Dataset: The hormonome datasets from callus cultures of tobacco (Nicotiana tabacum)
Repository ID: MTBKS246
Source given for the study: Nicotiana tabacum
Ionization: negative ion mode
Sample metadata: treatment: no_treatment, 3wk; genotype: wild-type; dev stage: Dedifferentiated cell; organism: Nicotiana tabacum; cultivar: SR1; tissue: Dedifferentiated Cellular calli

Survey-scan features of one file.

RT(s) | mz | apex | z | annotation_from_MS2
466 | 137.097 | 1.1e3 | - |
469 | 140.986 | 3.7e4 | - |
470 | 137.020 | 2.8e3 | - |
470 | 141.050 | 3.3e4 | - |
471 | 140.986 | 3.9e4 | - |
471 | 136.999 | 1.2e3 | - |
473 | 141.092 | 1.4e4 | - |
473 | 140.986 | 3.8e4 | - |
475 | 137.061 | 1.7e4 | - |
475 | 137.019 | 2.3e3 | - |
475 | 141.020 | 1.7e4 | - |
478 | 136.974 | 1.7e3 | - |
479 | 141.044 | 4.1e3 | - |
479 | 141.031 | 3.8e3 | - |
480 | 137.036 | 3.1e3 | - |
482 | 141.050 | 9.0e5 | - |
482 | 137.008 | 1.5e3 | - |
483 | 137.064 | 7.5e2 | - |
485 | 141.031 | 3.4e3 | - |
485 | 137.007 | 4.1e3 | - |
485 | 137.043 | 3.4e3 | - |
486 | 137.025 | 2.0e6 | - |
488 | 137.044 | 3.7e3 | - |
490 | 137.035 | 4.0e3 | - |
490 | 137.042 | 1.3e3 | - |
494 | 140.986 | 4.3e4 | - |
494 | 137.061 | 4.0e3 | - |
494 | 136.992 | 2.1e3 | - |
494 | 137.008 | 6.9e2 | - |
495 | 141.039 | 6.4e2 | - |
497 | 137.036 | 3.5e3 | - |
497 | 137.097 | 5.7e3 | - |
499 | 141.092 | 1.1e4 | - |
499 | 141.031 | 4.6e3 | - |
499 | 137.029 | 1.2e3 | - |
500 | 137.030 | 1.5e3 | - |
502 | 140.986 | 3.6e4 | - |
503 | 141.056 | 3.1e4 | - |
503 | 140.986 | 4.0e4 | - |
504 | 137.030 | 1.2e3 | - |
505 | 137.036 | 3.0e3 | - |
506 | 141.031 | 4.0e3 | - |
506 | 141.002 | 1.5e3 | - |
507 | 137.044 | 9.8e2 | - |
507 | 137.061 | 2.5e3 | - |
509 | 137.052 | 1.6e3 | - |
509 | 137.049 | 1.9e3 | - |
512 | 137.036 | 2.1e3 | - |
512 | 140.986 | 3.3e4 | - |
513 | 136.991 | 2.3e3 | - |
514 | 137.097 | 1.5e3 | - |
514 | 140.986 | 4.0e4 | - |
514 | 141.050 | 5.6e3 | - |
516 | 141.038 | 1.3e3 | - |
516 | 137.044 | 1.4e3 | - |
517 | 141.092 | 1.5e4 | - |
519 | 141.056 | 9.4e3 | - |
519 | 136.999 | 1.6e3 | - |
519 | 137.044 | 1.1e3 | - |
520 | 141.031 | 3.5e3 | - |
520 | 141.050 | 5.8e3 | - |
523 | 347.162 | 6.9e4 | - |
525 | 349.114 | 3.7e4 | - |
525 | 347.089 | 1.4e5 | - |
527 | 347.147 | 1.3e4 | - |
527 | 349.070 | 3.2e3 | - |
529 | 349.187 | 3.5e5 | - |
532 | 349.058 | 2.7e4 | - |
532 | 347.102 | 1.6e5 | - |
533 | 349.151 | 8.5e5 | - |
534 | 347.172 | 8.2e5 | - |
537 | 347.148 | 5.0e3 | - |
539 | 347.126 | 1.3e5 | - |
539 | 349.105 | 4.0e4 | - |
541 | 347.102 | 2.0e5 | - |
543 | 349.163 | 2.1e6 | - |
545 | 347.162 | 4.9e4 | - |
548 | 347.135 | 6.8e4 | - |
550 | 347.115 | 4.1e4 | - |
551 | 349.223 | 2.4e3 | - |
552 | 347.089 | 3.1e4 | - |
553 | 349.094 | 1.7e6 | - |
553 | 349.187 | 2.4e5 | - |
555 | 347.040 | 1.1e3 | - |
559 | 349.177 | 1.2e4 | - |
559 | 347.172 | 3.5e5 | - |
559 | 349.069 | 2.9e3 | - |
559 | 346.995 | 8.7e4 | - |
560 | 349.223 | 2.3e3 | - |
565 | 349.131 | 1.2e5 | - |
565 | 349.141 | 2.3e4 | - |
565 | 347.126 | 4.3e6 | - |
569 | 349.025 | 1.7e3 | - |
574 | 179.108 | 2.3e3 | - |
574 | 174.049 | 1.3e3 | - |
575 | 179.083 | 1.2e3 | - |
576 | 174.122 | 9.4e2 | - |
579 | 179.088 | 2.4e4 | - |
580 | 174.122 | 7.0e2 | - |
581 | 178.999 | 5.4e3 | - |
583 | 174.122 | 7.1e2 | - |
583 | 179.119 | 1.4e4 | - |
585 | 179.056 | 5.7e3 | - |
586 | 179.091 | 1.4e3 | - |
587 | 179.046 | 1.9e3 | - |
587 | 174.049 | 1.7e3 | - |
590 | 174.085 | 7.8e4 | - |
592 | 178.978 | 4.2e4 | - |
592 | 174.122 | 5.1e3 | - |
596 | 179.014 | 5.0e4 | - |
598 | 179.021 | 7.3e2 | - |
599 | 179.083 | 7.5e2 | - |
604 | 179.056 | 7.3e3 | - |
605 | 174.122 | 6.8e2 | - |
605 | 179.035 | 2.0e5 | - |
607 | 179.048 | 4.3e4 | - |
609 | 174.041 | 2.2e3 | - |
611 | 174.049 | 2.2e3 | - |
611 | 179.083 | 1.6e3 | - |
611 | 179.019 | 8.5e2 | - |
613 | 179.010 | 1.0e4 | - |
613 | 179.002 | 8.6e3 | - |
618 | 179.119 | 1.2e4 | - |
619 | 174.097 | 1.6e3 | - |
624 | 173.987 | 5.7e3 | - |
624 | 174.122 | 6.8e3 | - |
626 | 179.072 | 3.6e4 | - |
635 | 174.028 | 1.3e3 | - |
636 | 179.088 | 3.9e5 | - |
638 | 174.085 | 5.3e4 | - |
643 | 174.056 | 2.4e4 | - | C10H8NO2-
646 | 179.108 | 2.2e3 | - |
646 | 179.119 | 6.9e2 | - |
647 | 178.994 | 4.0e3 | - |
655 | 179.046 | 2.3e3 | - |
660 | 179.061 | 9.7e2 | - |
661 | 174.110 | 1.2e3 | - |
663 | 174.020 | 3.4e3 | - |
663 | 174.056 | 1.4e4 | - | C10H8NO2-
666 | 179.063 | 1.7e3 | - |
666 | 174.086 | 2.3e4 | - |
667 | 179.060 | 1.3e3 | - |
670 | 178.978 | 2.7e4 | - |
671 | 174.078 | 3.9e3 | - |
673 | 179.072 | 3.8e5 | - |
675 | 179.108 | 2.3e3 | - |
679 | 174.122 | 1.9e4 | - |
684 | 174.049 | 1.7e3 | - |
684 | 179.035 | 8.6e5 | - |
687 | 179.108 | 2.0e3 | - |
694 | 269.103 | 6.2e4 | - |
694 | 263.041 | 1.4e3 | - |
696 | 263.068 | 1.6e3 | - |
696 | 269.140 | 9.7e4 | - |
697 | 263.056 | 1.9e4 | - |
699 | 263.069 | 1.5e3 | - |
702 | 263.129 | 4.9e3 | - |
702 | 269.049 | 2.5e3 | - |
702 | 269.113 | 1.0e3 | - |
702 | 263.104 | 4.9e3 | - |
703 | 263.092 | 2.6e4 | - |
703 | 263.035 | 3.6e3 | - |
705 | 269.088 | 5.6e3 | - |
705 | 269.115 | 1.8e3 | - |
705 | 263.113 | 3.7e3 | - |
706 | 263.069 | 2.4e3 | - |
707 | 269.212 | 5.7e3 | - |
707 | 269.249 | 1.5e3 | - |
708 | 263.140 | 2.0e3 | - |
708 | 269.151 | 2.1e3 | - |
709 | 269.006 | 1.3e3 | - |
709 | 269.077 | 4.6e3 | - |
709 | 269.059 | 1.7e3 | - |
711 | 269.151 | 1.6e3 | - |
716 | 269.140 | 2.0e5 | - |
719 | 269.049 | 1.8e3 | - |
719 | 269.249 | 1.9e3 | - |
719 | 263.112 | 5.0e3 | - |
721 | 263.056 | 1.0e4 | - |
721 | 263.069 | 1.8e3 | - |
722 | 269.077 | 1.1e5 | - |
724 | 263.150 | 1.2e4 | - |
725 | 269.167 | 5.4e3 | - |
726 | 263.041 | 2.0e3 | - |
727 | 269.115 | 3.0e3 | - |
728 | 269.094 | 2.2e4 | - |
729 | 263.129 | 1.5e5 | - |
730 | 269.249 | 1.4e3 | - |
730 | 262.993 | 7.6e2 | - |
731 | 263.140 | 5.1e3 | - |
732 | 269.103 | 2.1e5 | - |
732 | 263.093 | 2.4e4 | - |
733 | 269.049 | 3.4e3 | - |
734 | 269.249 | 1.2e3 | - |
735 | 263.077 | 3.2e4 | - |
737 | 269.176 | 1.9e4 | - |
739 | 269.088 | 6.2e3 | - |
740 | 263.150 | 9.8e5 | - |
740 | 269.124 | 2.8e3 | - |
742 | 269.140 | 2.2e5 | - |
